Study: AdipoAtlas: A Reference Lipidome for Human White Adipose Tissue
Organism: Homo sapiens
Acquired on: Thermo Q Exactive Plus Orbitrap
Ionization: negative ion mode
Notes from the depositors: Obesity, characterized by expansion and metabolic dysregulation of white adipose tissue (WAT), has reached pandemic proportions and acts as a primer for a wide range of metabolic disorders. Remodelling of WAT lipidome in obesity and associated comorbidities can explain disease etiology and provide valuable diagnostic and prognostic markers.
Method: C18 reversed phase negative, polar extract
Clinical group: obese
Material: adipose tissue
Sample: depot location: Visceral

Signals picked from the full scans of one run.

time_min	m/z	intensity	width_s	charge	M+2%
1.11	346.196	8.5e4	13	-	-
1.11	768.899	4.9e4	7	-	-
1.11	125.061	4.5e4	15	-	-
1.11	304.882	4.1e4	5	-	-
1.11	114.024	3.8e4	10	-	-
1.12	129.056	3.6e5	19	1	21
1.12	146.025	4.4e4	13	-	-
1.12	150.056	4.1e4	16	-	-
1.12	241.125	4.0e4	13	-	-
1.13	117.056	3.0e5	13	-	-
1.13	171.066	1.7e5	16	-	-
1.13	114.990	7.6e4	5	-	-
1.13	158.082	4.5e4	13	-	-
1.13	550.814	4.1e4	8	-	-
1.14	196.025	7.6e5	7	1	-
1.14	245.139	3.0e5	10	1	-
1.14	271.166	2.2e5	13	-	-
1.14	264.927	1.7e5	11	-	-
1.14	186.077	1.7e5	10	-	-
1.14	215.092	1.5e5	16	-	-
1.14	496.949	1.3e5	9	-	-
1.14	564.936	1.2e5	12	-	-
1.14	201.077	1.0e5	14	-	-
1.14	229.108	9.4e4	12	-	-
1.14	188.101	8.6e4	11	-	-
1.14	255.085	8.2e4	13	-	-
1.14	367.158	6.2e4	17	-	-
1.14	532.866	3.9e4	6	-	-
1.15	388.996	8.3e5	8	1	-
1.15	185.082	2.7e5	18	-	-
1.15	167.071	1.6e5	11	-	-
1.15	171.947	1.2e5	16	-	-
1.15	666.841	1.1e5	8	-	-
1.15	195.066	8.2e4	7	-	-
1.15	139.076	7.5e4	10	-	-
1.15	227.092	6.9e4	3	-	-
1.15	650.868	6.8e4	9	-	-
1.15	718.856	5.8e4	8	-	-
1.15	220.101	5.6e4	10	-	-
1.15	206.082	4.4e4	12	-	-
